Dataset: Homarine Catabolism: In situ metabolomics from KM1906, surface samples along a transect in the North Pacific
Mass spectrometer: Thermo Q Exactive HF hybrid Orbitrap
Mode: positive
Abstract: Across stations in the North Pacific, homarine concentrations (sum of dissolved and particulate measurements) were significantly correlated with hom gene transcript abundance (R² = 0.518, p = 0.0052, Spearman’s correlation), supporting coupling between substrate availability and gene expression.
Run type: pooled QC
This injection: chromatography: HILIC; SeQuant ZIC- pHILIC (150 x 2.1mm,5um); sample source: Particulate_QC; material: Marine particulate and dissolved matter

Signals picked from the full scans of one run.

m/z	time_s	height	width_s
76.040	702	4.0e5	14
207.124	703	2.6e5	248
175.072	705	6.7e5	13
245.099	705	3.0e5	14
252.083	712	4.7e5	13
102.055	713	5.6e5	14
211.057	713	4.8e5	14
148.061	714	1.4e7	14
130.050	714	2.7e6	14
246.156	714	5.8e5	13
259.031	714	4.1e5	13
84.045	715	1.8e6	14
176.103	717	4.5e5	12
159.077	717	2.8e5	13
336.096	717	1.1e6	14
118.062	720	4.5e5	11
114.092	725	6.6e5	155
95.044	733	4.7e5	37
285.145	736	6.8e5	14
184.074	737	1.5e6	28
134.045	737	4.2e5	20
62.061	739	1.2e6	77
104.107	741	4.4e5	22
95.044	747	3.8e5	15
360.151	748	2.7e5	21
372.191	751	1.3e6	13
418.160	751	3.0e5	13
434.187	759	3.3e5	12
122.007	781	4.0e5	106
60.045	787	3.3e5	162
166.046	791	8.5e5	156
367.094	812	2.9e6	171
140.004	815	3.4e5	21
60.058	815	2.5e5	34
141.007	816	3.5e5	5
104.071	819	4.5e5	27
60.058	819	2.8e5	7
139.018	821	3.4e6	155
141.007	823	4.1e5	5
100.025	824	1.7e6	172
215.081	833	4.6e5	4
224.979	833	2.7e5	6
92.038	835	5.1e5	156
95.044	835	4.2e5	86
184.074	838	3.7e5	37
137.983	841	4.6e5	34
102.034	842	3.9e5	45
420.902	843	6.6e5	36
94.546	843	4.6e5	87
133.028	844	2.0e7	23
580.920	844	5.1e6	22
695.914	844	4.6e6	21
478.010	844	4.3e6	19
707.998	844	3.4e6	16
292.942	844	2.0e6	31
582.917	844	1.9e6	22
481.904	844	1.7e6	23
810.908	844	1.5e6	20
368.943	844	1.4e6	28
596.898	844	1.3e6	21
595.000	844	1.1e6	18
367.959	844	1.1e6	24
448.900	844	9.0e5	23
711.892	844	8.8e5	20
709.995	844	8.7e5	18
293.991	844	7.3e5	27
95.044	844	7.0e5	31
496.866	844	6.3e5	24
252.965	844	6.0e5	28
351.933	844	5.9e5	28
765.495	844	5.4e5	14
766.494	844	4.7e5	12
495.870	844	3.8e5	28
699.908	844	3.6e5	22
318.993	844	3.5e5	32
511.896	844	3.1e5	25
470.883	844	2.9e5	35
296.972	844	2.6e5	33
465.926	845	1.2e7	23
391.959	845	5.8e6	27
276.965	845	4.7e6	34
366.910	845	1.8e6	27
822.992	845	1.6e6	15
352.928	845	9.9e5	28
135.024	845	9.3e5	24
250.018	845	8.8e5	21
460.983	845	6.8e5	18
650.501	845	6.5e5	12
82.538	845	5.0e5	35
319.988	845	4.8e5	33
94.547	845	3.6e5	25
510.847	845	2.8e5	29
103.051	845	2.7e5	35
700.860	845	2.7e5	22
826.887	846	2.9e5	19
593.004	847	4.7e6	18
363.016	847	4.6e6	20
350.932	847	3.8e6	28
317.991	847	2.1e6	33
294.975	847	1.3e6	33
494.869	847	1.2e6	28
581.921	847	8.8e5	23
575.978	847	7.0e5	18
365.011	847	6.6e5	19
708.997	847	5.5e5	16
469.919	847	4.6e5	24
468.922	847	4.3e5	21
111.040	847	3.6e5	27
483.899	847	3.5e5	22
345.989	847	3.3e5	18
535.507	847	3.2e5	13
368.905	847	2.7e5	26
248.022	848	9.7e6	21
230.995	848	2.9e6	22
393.955	848	1.5e6	28
139.018	848	1.0e6	5
333.969	848	8.2e5	31
407.936	848	6.3e5	26
370.939	849	3.4e5	29
60.065	850	9.9e5	137
60.058	850	3.4e5	66
246.021	851	1.2e6	43
60.045	853	4.5e5	104
179.981	853	2.7e5	42
221.008	858	2.2e6	44
203.998	858	8.3e5	44
223.005	858	3.5e5	44
244.024	860	7.2e6	44
218.975	860	1.5e6	44
260.002	860	1.5e6	43
204.995	860	1.1e6	44
202.997	862	7.0e6	44
236.985	862	4.6e5	42
222.008	862	2.8e5	44
161.971	863	2.6e5	42
384.935	867	3.4e5	43
224.979	871	3.1e5	62
309.041	872	5.0e5	68
284.004	872	3.2e5	35
215.081	873	4.0e5	10
104.071	875	3.9e5	26
367.095	877	2.5e6	57
62.061	881	3.2e5	21
62.061	886	3.4e5	4
122.007	887	2.8e5	17
104.071	897	4.0e5	16
104.071	903	3.7e5	8
122.007	905	3.3e5	24
122.007	920	3.3e5	19
104.071	926	3.9e5	21
95.044	927	4.1e5	209
189.160	941	3.7e5	21
140.004	948	2.7e5	78
104.071	951	4.5e5	29
112.062	956	2.6e5	6
140.004	957	2.8e5	16
83.061	959	5.1e5	52
122.007	961	3.5e5	52
104.071	964	4.5e5	12
116.002	964	2.9e5	105
62.061	973	4.6e5	92
75.056	973	4.5e5	185
88.076	973	3.0e5	111
62.061	982	3.6e5	5
88.076	983	3.0e5	19
83.061	1000	5.7e5	6
112.062	1001	2.7e5	14
140.004	1004	3.3e5	41
296.046	1006	8.7e5	322
83.061	1006	5.1e5	145
244.024	1010	7.2e5	4
202.997	1010	6.0e5	4
221.008	1010	3.0e5	4
62.061	1012	4.2e5	228
88.076	1012	3.0e5	38
140.004	1022	3.2e5	28
92.037	1024	3.5e5	102
102.022	1028	3.5e5	158
104.071	1029	5.2e5	129
88.076	1035	3.0e5	5
338.342	1036	6.0e5	547
88.076	1047	2.7e5	13
147.113	1054	3.0e5	25
116.002	1057	3.2e5	116
102.034	1057	3.0e5	72
112.062	1060	3.2e5	12
100.076	1061	2.6e5	357
88.076	1061	3.2e5	198
257.933	1070	2.8e6	14
303.902	1070	3.4e5	13
344.929	1071	3.3e5	15
170.068	1072	9.1e5	28
60.045	1076	5.7e5	213
75.056	1078	4.5e5	44
95.044	1091	3.4e5	16
94.546	1091	3.0e5	37
175.119	1092	3.2e6	27
116.002	1095	3.0e5	14
75.056	1097	4.4e5	28
185.127	1099	3.3e6	28
